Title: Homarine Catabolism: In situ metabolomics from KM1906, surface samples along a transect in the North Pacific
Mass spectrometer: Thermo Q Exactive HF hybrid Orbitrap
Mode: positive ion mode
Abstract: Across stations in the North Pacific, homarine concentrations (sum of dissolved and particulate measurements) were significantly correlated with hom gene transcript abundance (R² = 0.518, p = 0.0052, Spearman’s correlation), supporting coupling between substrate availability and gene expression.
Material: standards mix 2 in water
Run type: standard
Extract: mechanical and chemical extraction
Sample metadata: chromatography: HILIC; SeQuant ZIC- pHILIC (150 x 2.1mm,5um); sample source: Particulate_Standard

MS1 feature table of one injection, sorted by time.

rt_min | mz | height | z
1.84 | 343.107 | 5.1e4 | -
1.84 | 203.139 | 5.1e4 | -
1.84 | 302.101 | 3.6e4 | -
1.84 | 160.133 | 3.3e4 | -
1.84 | 274.165 | 3.1e4 | -
1.85 | 190.050 | 1.2e5 | -
1.85 | 337.175 | 9.9e4 | -
1.85 | 285.102 | 8.6e4 | -
1.85 | 335.218 | 7.4e4 | -
1.85 | 215.128 | 4.7e4 | -
1.85 | 437.265 | 4.3e4 | -
1.85 | 145.986 | 3.8e4 | -
1.85 | 149.117 | 3.6e4 | -
1.85 | 232.061 | 3.4e4 | -
1.85 | 340.349 | 3.1e4 | -
1.85 | 245.108 | 2.9e4 | -
1.85 | 233.112 | 2.9e4 | -
1.85 | 218.212 | 2.7e4 | -
1.85 | 213.113 | 2.6e4 | -
1.87 | 128.107 | 1.2e5 | -
1.87 | 321.124 | 9.6e4 | -
1.87 | 182.221 | 9.3e4 | -
1.87 | 332.171 | 8.7e4 | -
1.87 | 261.103 | 7.2e4 | -
1.87 | 494.171 | 6.1e4 | -
1.87 | 178.190 | 6.1e4 | -
1.87 | 395.239 | 5.8e4 | -
1.87 | 117.103 | 5.7e4 | -
1.87 | 135.102 | 4.9e4 | -
1.87 | 286.180 | 4.4e4 | -
1.87 | 170.060 | 3.7e4 | -
1.87 | 154.086 | 3.1e4 | -
1.87 | 112.051 | 2.5e4 | -
1.87 | 332.186 | 2.2e4 | -
1.89 | 391.961 | 3.5e4 | -
1.89 | 396.916 | 3.1e4 | -
1.89 | 226.053 | 2.8e4 | -
1.89 | 215.164 | 2.5e4 | -
1.90 | 344.228 | 4.2e4 | -
1.90 | 371.327 | 4.0e4 | -
1.90 | 84.081 | 3.3e4 | -
1.90 | 138.066 | 2.5e4 | -
1.92 | 273.102 | 1.2e5 | -
1.92 | 250.165 | 1.0e5 | -
1.92 | 230.175 | 6.8e4 | -
1.92 | 205.107 | 6.4e4 | -
1.92 | 317.092 | 5.2e4 | -
1.92 | 438.213 | 4.2e4 | -
1.92 | 209.154 | 3.7e4 | -
1.92 | 199.169 | 3.6e4 | -
1.92 | 342.107 | 3.4e4 | -
1.92 | 172.133 | 3.3e4 | -
1.92 | 198.149 | 3.1e4 | -
1.93 | 192.113 | 1.1e5 | -
1.93 | 302.196 | 9.7e4 | -
1.93 | 348.165 | 6.8e4 | -
1.93 | 356.080 | 5.7e4 | -
1.93 | 120.066 | 5.2e4 | -
1.93 | 180.102 | 4.3e4 | -
1.93 | 127.076 | 4.1e4 | -
1.93 | 245.102 | 4.1e4 | -
1.93 | 275.233 | 4.0e4 | -
1.93 | 351.134 | 3.4e4 | -
1.93 | 111.117 | 3.2e4 | -
1.93 | 462.213 | 2.9e4 | -
1.93 | 294.206 | 2.6e4 | -
1.93 | 112.087 | 2.4e4 | -
1.93 | 243.055 | 2.3e4 | -
1.95 | 320.134 | 4.4e4 | -
1.95 | 105.055 | 3.0e4 | -
1.95 | 193.134 | 2.9e4 | -
1.95 | 438.379 | 2.7e4 | -
1.95 | 314.147 | 2.6e4 | -
1.96 | 286.020 | 9.4e4 | -
1.96 | 212.165 | 6.7e4 | -
1.96 | 326.060 | 5.5e4 | -
1.96 | 521.359 | 3.5e4 | -
1.96 | 243.207 | 3.3e4 | -
1.96 | 357.087 | 3.2e4 | -
1.96 | 452.182 | 2.8e4 | -
1.96 | 246.243 | 2.5e4 | -
1.98 | 277.097 | 1.2e5 | 1
1.98 | 192.160 | 1.2e5 | -
1.98 | 316.005 | 9.2e4 | -
1.98 | 262.129 | 6.7e4 | -
1.98 | 335.103 | 6.5e4 | -
1.98 | 328.058 | 6.2e4 | -
1.98 | 407.124 | 6.0e4 | -
1.98 | 398.994 | 4.3e4 | -
1.98 | 300.202 | 4.3e4 | -
1.98 | 300.026 | 3.8e4 | -
1.98 | 233.073 | 3.7e4 | -
1.98 | 363.134 | 3.5e4 | -
1.98 | 144.077 | 3.2e4 | -
1.98 | 153.159 | 3.0e4 | -
1.98 | 218.139 | 3.0e4 | -
1.98 | 158.137 | 3.0e4 | -
1.98 | 126.092 | 3.0e4 | -
1.98 | 235.913 | 2.8e4 | -
1.98 | 240.232 | 2.5e4 | -
1.98 | 211.097 | 2.4e4 | -
1.99 | 343.296 | 1.1e5 | -
1.99 | 317.099 | 5.0e4 | -
1.99 | 307.122 | 3.9e4 | -
1.99 | 307.108 | 3.2e4 | -
1.99 | 294.023 | 2.9e4 | -
1.99 | 105.034 | 2.8e4 | -
1.99 | 213.113 | 2.7e4 | -
1.99 | 107.086 | 2.3e4 | -
2.01 | 219.175 | 1.1e5 | -
2.01 | 205.190 | 1.1e5 | -
2.01 | 117.058 | 3.8e4 | -
2.01 | 143.107 | 3.4e4 | -
2.01 | 66.035 | 3.1e4 | -
2.01 | 178.098 | 2.4e4 | -
2.01 | 191.118 | 2.3e4 | -
2.02 | 392.161 | 1.0e5 | 1
2.02 | 202.050 | 3.2e4 | -
2.02 | 270.134 | 2.8e4 | -
2.02 | 201.076 | 2.7e4 | -
2.02 | 211.108 | 2.5e4 | -
2.02 | 166.050 | 2.3e4 | -
2.02 | 214.180 | 2.2e4 | -
2.02 | 183.010 | 2.1e4 | -
2.04 | 239.149 | 7.7e4 | -
2.04 | 109.076 | 7.7e4 | -
2.04 | 406.176 | 6.7e4 | -
2.04 | 220.182 | 5.6e4 | -
2.04 | 256.176 | 4.2e4 | -
2.04 | 171.138 | 3.9e4 | -
2.04 | 148.039 | 3.7e4 | -
2.04 | 312.041 | 3.7e4 | -
2.04 | 286.213 | 3.4e4 | -
2.04 | 341.091 | 2.9e4 | -
2.04 | 132.121 | 2.7e4 | -
2.04 | 428.276 | 2.4e4 | -
2.04 | 239.120 | 2.2e4 | -
2.05 | 378.182 | 1.3e5 | 1
2.05 | 82.053 | 2.8e4 | -
2.05 | 284.295 | 2.7e4 | -
2.05 | 166.966 | 2.5e4 | -
2.07 | 103.956 | 2.6e4 | -
2.07 | 99.045 | 2.4e4 | -
2.08 | 174.149 | 5.4e4 | -
2.08 | 121.065 | 3.3e4 | -
2.10 | 112.062 | 1.6e5 | -
2.10 | 253.068 | 9.4e4 | -
2.10 | 304.176 | 8.6e4 | -
2.10 | 147.102 | 8.6e4 | -
2.10 | 107.061 | 3.9e4 | -
2.10 | 85.065 | 3.8e4 | -
2.10 | 151.012 | 3.4e4 | -
2.10 | 272.150 | 3.1e4 | -
2.10 | 112.051 | 2.8e4 | -
2.10 | 160.133 | 2.4e4 | -
2.10 | 154.086 | 2.3e4 | -
2.10 | 68.050 | 2.2e4 | -
2.11 | 166.086 | 6.2e4 | -
2.11 | 331.108 | 6.0e4 | -
2.11 | 192.066 | 4.7e4 | -
2.11 | 212.149 | 3.4e4 | -
2.11 | 111.067 | 3.1e4 | -
2.11 | 438.379 | 2.7e4 | -
2.11 | 174.055 | 2.6e4 | -
2.13 | 195.069 | 6.8e4 | -
2.13 | 189.114 | 5.8e4 | -
2.13 | 155.064 | 3.4e4 | -
2.13 | 73.085 | 3.2e4 | -
2.13 | 216.160 | 2.8e4 | -
2.13 | 493.328 | 2.5e4 | -
2.15 | 120.081 | 1.3e5 | -
2.15 | 208.097 | 1.2e5 | -
2.15 | 198.149 | 4.8e4 | -
2.15 | 170.154 | 2.9e4 | -
2.15 | 178.123 | 2.8e4 | -
2.15 | 268.155 | 2.1e4 | -
2.16 | 292.154 | 1.1e5 | -
2.16 | 336.165 | 4.1e4 | -
2.16 | 419.316 | 3.8e4 | -
2.16 | 208.935 | 3.5e4 | -
2.16 | 330.191 | 3.4e4 | -
2.16 | 261.133 | 2.8e4 | -
2.18 | 292.175 | 1.3e5 | -
2.18 | 365.114 | 8.3e4 | -
2.18 | 382.141 | 8.2e4 | -
2.18 | 356.161 | 6.7e4 | -
2.18 | 322.150 | 5.6e4 | -
2.18 | 219.086 | 5.0e4 | -
2.18 | 148.097 | 4.6e4 | -
2.18 | 138.091 | 4.4e4 | -
2.18 | 223.977 | 4.4e4 | -
2.18 | 222.053 | 3.7e4 | -
2.18 | 387.095 | 3.7e4 | -
2.18 | 437.346 | 2.7e4 | -
2.18 | 366.373 | 2.6e4 | -
2.18 | 99.092 | 2.5e4 | -
2.18 | 144.081 | 2.1e4 | -
2.19 | 311.103 | 1.2e5 | -
2.19 | 198.053 | 1.2e5 | -
2.19 | 191.029 | 1.1e5 | -
